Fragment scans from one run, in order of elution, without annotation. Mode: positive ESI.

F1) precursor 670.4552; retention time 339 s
Peak m/z      norm. int.
===========================
670.455       100.0
667.462       14.9
667.514       14.1
365.128       9.6
668.454       9.1
667.376       8.4
667.985       7.5
217.096       6.8
667.951       5.9
668.495       5.7
186.124       5.6
429.089       5.1
668.634       4.7
427.355       4.6
141.132       4.4
668.917       4.3
663.734       4.1
666.731       4.0

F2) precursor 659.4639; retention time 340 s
Peak m/z      norm. int.
===========================
175.133       100.0
186.123       92.0
117.088       86.2
657.482       68.5
244.163       57.6
505.335       44.6
215.142       40.6
233.174       31.2
273.185       29.3
99.076        27.9
101.091       27.9
447.301       27.2
621.425       23.5
389.254       22.1
302.208       21.4
655.459       21.4
157.097       20.3
351.224       19.9

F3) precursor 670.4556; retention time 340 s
Peak m/z      norm. int.
===========================
670.452       100.0
667.505       11.1
667.467       8.6
325.200       5.5
337.106       5.3
667.412       4.5
512.432       4.4
668.465       4.0
668.510       3.7
667.590       3.5
401.218       3.3
215.137       3.0
244.161       3.0
179.062       2.6
447.298       2.6
667.671       2.6
186.123       2.5
366.142       2.4

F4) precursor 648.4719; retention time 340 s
Peak m/z      norm. int.
===========================
337.105       100.0
175.131       28.1
137.105       20.0
108.082       17.9
117.088       17.2
233.172       12.7
338.106       9.1
645.461       8.6
157.121       4.9
646.465       4.8
291.213       4.7
204.152       4.6
166.132       4.4
349.262       4.3
115.070       4.2
262.200       4.2
425.305       4.0

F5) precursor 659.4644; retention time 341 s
Peak m/z      norm. int.
===========================
186.123       100.0
657.487       85.7
215.143       68.0
117.088       65.4
244.164       48.2
273.185       42.8
389.256       39.5
157.101       33.7
175.131       33.4
101.092       27.0
505.334       25.6
115.074       21.9
233.176       17.4
447.294       17.4
235.157       13.9
185.115       13.4
656.442       12.9
656.478       12.9

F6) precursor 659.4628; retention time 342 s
Peak m/z      norm. int.
===========================
186.124       100.0
657.481       76.2
115.072       61.7
117.087       54.9
215.146       52.3
175.129       50.5
244.163       42.7
659.457       41.5
185.115       39.4
273.186       36.8
233.174       34.7
157.100       32.1
243.155       31.3
657.421       28.2
214.137       25.9
302.204       25.9
505.337       25.1
656.466       20.5

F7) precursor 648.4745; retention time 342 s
Peak m/z      norm. int.
===========================
337.104       100.0
117.086       16.0
145.119       12.6
175.131       12.2
233.174       11.1
204.153       10.4
645.448       10.0
108.082       8.8
137.106       7.9
338.106       7.4
291.217       6.9
195.151       5.4
646.448       4.7
646.484       4.5
166.129       4.4
146.107       4.4
87.040        3.6
645.505       3.6

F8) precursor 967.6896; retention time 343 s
Peak m/z      norm. int.
===========================
967.687       100.0
964.636       1.6
505.370       1.2
963.716       1.1
233.179       0.8
175.132       0.7
291.223       0.7
965.487       0.7
965.140       0.7
115.111       0.6
894.710       0.6
965.615       0.6
300.733       0.5
507.370       0.5
493.350       0.5

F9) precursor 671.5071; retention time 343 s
Peak m/z      norm. int.
===========================
671.506       100.0
669.448       58.1
669.950       49.3
668.112       5.7
668.513       5.0
668.440       4.8
325.205       3.8
186.127       3.6
337.102       3.4
290.181       3.1
331.182       3.1
87.040        2.9
317.132       2.5
377.225       2.5
540.480       2.3
121.098       2.2
409.266       2.2
488.864       2.2

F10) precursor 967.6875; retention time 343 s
Peak m/z      norm. int.
===========================
967.690       100.0
963.729       2.4
505.349       0.9
965.669       0.8
965.599       0.8
99.076        0.7
349.265       0.6
965.759       0.5
963.647       0.5
964.666       0.5

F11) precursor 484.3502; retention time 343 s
Peak m/z      norm. int.
===========================
481.361       100.0
115.110       77.5
81.028        69.9
173.151       68.2
185.133       42.4
482.359       35.1
289.233       22.2
387.276       18.2
429.282       17.6
466.370       17.2
117.088       16.6
85.057        16.2
427.308       15.2
311.217       14.6
97.092        13.9
199.124       13.6
243.183       12.6
167.102       12.2

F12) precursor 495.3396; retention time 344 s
Peak m/z      norm. int.
===========================
495.340       100.0
493.359       6.9
459.325       3.0
358.276       2.2
203.183       2.2
268.273       2.0
459.380       1.9
231.090       1.6
163.101       1.5
176.084       1.5
173.150       1.5
267.278       1.5
189.164       1.4
202.061       1.4
214.151       1.4
216.035       1.3
307.305       1.3
475.460       1.3

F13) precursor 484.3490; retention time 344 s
Peak m/z      norm. int.
===========================
481.365       100.0
482.368       69.0
115.109       60.4
81.025        51.2
484.349       50.0
214.152       38.3
185.132       31.3
117.086       28.2
209.113       24.5
173.133       20.2
173.151       20.2
233.115       19.3
466.360       19.0
231.195       17.2
181.085       16.0
243.173       14.4
111.077       14.1
481.310       13.2

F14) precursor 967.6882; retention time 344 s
Peak m/z      norm. int.
===========================
967.690       100.0
964.736       1.9
965.667       1.4
115.107       1.1
963.743       1.1
963.686       0.9
499.377       0.7
963.630       0.7
531.359       0.6
839.619       0.6
965.575       0.6
459.319       0.5
505.343       0.5
173.158       0.5
529.357       0.5

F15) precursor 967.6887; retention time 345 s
Peak m/z      norm. int.
===========================
967.690       100.0
965.686       5.6
233.174       2.9
963.744       2.5
291.213       2.2
549.379       2.0
115.074       1.8
173.113       1.7
964.635       1.5
963.664       1.5
964.732       1.5
204.832       1.4
649.450       1.3
667.508       1.3
934.484       1.3
479.331       1.3
963.581       1.3
193.075       1.3

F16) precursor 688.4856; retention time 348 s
Peak m/z      norm. int.
===========================
686.453       100.0
215.143       92.1
186.122       68.0
686.953       57.2
244.167       54.2
117.086       46.0
175.129       43.3
233.173       42.6
389.249       39.4
505.336       38.3
685.469       30.9
273.184       29.3
115.072       24.6
448.298       20.5
331.208       19.1
81.025        18.5
679.456       18.2
447.304       16.6

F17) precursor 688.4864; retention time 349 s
Peak m/z      norm. int.
===========================
686.454       100.0
215.145       65.1
186.122       62.4
686.950       60.4
273.187       41.2
244.165       37.2
117.088       36.7
175.132       33.5
685.455       22.0
115.072       21.3
302.206       20.8
447.293       20.4
157.102       20.3
505.336       19.2
621.418       18.0
563.381       17.2
185.115       17.0
157.120       16.0

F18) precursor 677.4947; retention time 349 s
Peak m/z      norm. int.
===========================
365.136       100.0
337.105       47.2
175.131       23.5
366.140       23.2
117.088       19.5
233.177       17.9
204.152       16.5
137.103       14.1
108.083       12.7
291.216       8.2
675.474       6.9
166.126       6.6
338.105       6.5
115.073       5.0
99.076        4.6
87.039        4.4
367.143       4.1
157.121       3.5

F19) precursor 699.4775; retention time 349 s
Peak m/z      norm. int.
===========================
699.477       100.0
697.505       4.7
186.119       2.9
697.450       2.6
217.108       2.0
157.099       2.0
447.299       1.9
89.055        1.7
244.165       1.7
215.145       1.7
697.005       1.7
696.663       1.6
697.629       1.5
668.799       1.5
337.105       1.4
688.493       1.4
159.138       1.4
695.476       1.4

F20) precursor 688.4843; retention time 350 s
Peak m/z      norm. int.
===========================
186.123       100.0
686.444       79.7
185.114       68.2
215.144       67.7
686.952       61.6
157.100       54.8
117.087       53.1
447.292       51.6
273.186       51.1
685.451       46.9
233.180       43.8
389.252       43.0
244.164       41.8
81.025        40.1
505.338       36.4
175.132       33.0
563.378       32.0
243.155       31.3

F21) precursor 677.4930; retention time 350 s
Peak m/z      norm. int.
===========================
365.137       100.0
337.105       52.1
175.133       22.7
108.082       16.3
366.138       15.0
291.213       14.6
117.087       13.5
675.490       10.2
195.146       9.7
137.104       8.8
233.174       8.8
157.121       8.7
338.113       8.1
262.198       7.9
204.157       6.9
166.127       6.3
115.070       5.9
101.088       4.7

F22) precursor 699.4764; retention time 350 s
Peak m/z      norm. int.
===========================
699.477       100.0
697.470       7.4
273.192       3.2
186.125       3.1
215.148       2.9
402.232       2.4
662.574       2.2
293.142       2.1
299.061       2.0
696.482       2.0
336.189       1.9
644.495       1.7
688.969       1.7
343.229       1.6
697.566       1.6
150.124       1.6
245.166       1.5
249.173       1.5

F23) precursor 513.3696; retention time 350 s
Peak m/z      norm. int.
===========================
173.151       100.0
115.108       78.6
185.130       51.5
81.026        49.6
214.154       40.0
231.195       28.8
117.089       25.5
511.406       20.3
175.135       16.2
174.154       13.3
116.110       12.4
99.076        11.8
175.109       11.4
487.321       10.9
511.367       10.2
493.404       9.2
333.202       9.0
510.372       9.0

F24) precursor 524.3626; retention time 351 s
Peak m/z      norm. int.
===========================
524.360       100.0
522.597       11.5
521.384       4.7
383.317       2.6
522.387       1.6
295.263       1.5
277.213       1.3
522.646       1.3
223.055       1.1
117.091       1.1
277.143       1.1
215.166       1.0
265.154       1.0
283.257       1.0
129.040       1.0
157.132       1.0
370.387       1.0
211.170       0.9

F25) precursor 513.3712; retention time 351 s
Peak m/z      norm. int.
===========================
173.152       100.0
115.108       68.9
81.026        61.6
185.134       61.6
214.156       51.4
117.088       41.4
231.195       34.1
243.176       22.0
101.093       17.4
174.157       16.6
429.296       13.6
233.175       13.5
511.393       10.4
485.346       9.2
116.110       8.1
255.158       8.1
99.076        7.4
347.279       7.4

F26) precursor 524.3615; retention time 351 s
Peak m/z      norm. int.
===========================
524.361       100.0
522.598       9.3
521.387       3.9
214.149       2.3
383.315       1.9
522.386       1.5
115.108       1.5
253.199       1.1
243.175       1.1
421.749       1.0
482.387       1.0
173.154       0.9
279.178       0.9
387.285       0.9
501.310       0.9
83.045        0.8
181.122       0.8
183.106       0.8

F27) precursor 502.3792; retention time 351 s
Peak m/z      norm. int.
===========================
117.088       100.0
175.133       52.7
499.384       44.1
115.108       39.1
173.152       25.8
233.173       16.9
115.074       7.8
101.090       7.7
440.361       7.7
500.389       7.5
291.208       6.4
108.080       6.3
234.178       6.3
439.355       5.7
176.134       5.6
483.411       5.2
310.222       4.9
177.131       4.7

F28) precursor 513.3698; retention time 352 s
Peak m/z      norm. int.
===========================
115.109       100.0
173.152       92.5
81.025        78.5
214.153       71.3
185.133       61.9
117.087       37.5
231.194       30.0
233.176       22.0
485.357       21.8
174.156       16.8
175.137       16.4
511.366       14.4
387.267       14.2
101.093       13.4
429.275       12.5
427.292       12.1
289.230       11.6
335.256       11.4

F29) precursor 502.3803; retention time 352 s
Peak m/z      norm. int.
===========================
117.088       100.0
175.130       34.7
115.108       32.8
499.375       29.3
173.153       24.1
99.077        21.9
479.350       21.1
440.364       20.2
461.332       18.2
500.400       18.0
176.135       13.1
115.069       9.6
349.262       8.4
204.155       7.3
174.152       7.2
439.355       7.1
462.340       6.9
483.409       6.9

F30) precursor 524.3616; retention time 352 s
Peak m/z      norm. int.
===========================
524.362       100.0
522.599       16.6
521.390       2.8
383.338       2.6
81.025        2.2
115.108       1.8
463.270       1.8
211.133       1.6
522.426       1.6
521.350       1.3
464.282       1.2
240.007       1.1
439.356       1.1
481.362       1.1
252.246       1.1
307.292       1.1
490.447       1.1
295.224       1.0

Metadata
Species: Homo sapiens
Mass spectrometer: maXis
Clinical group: healthy
Material: skin
Project: DrugMetabolism
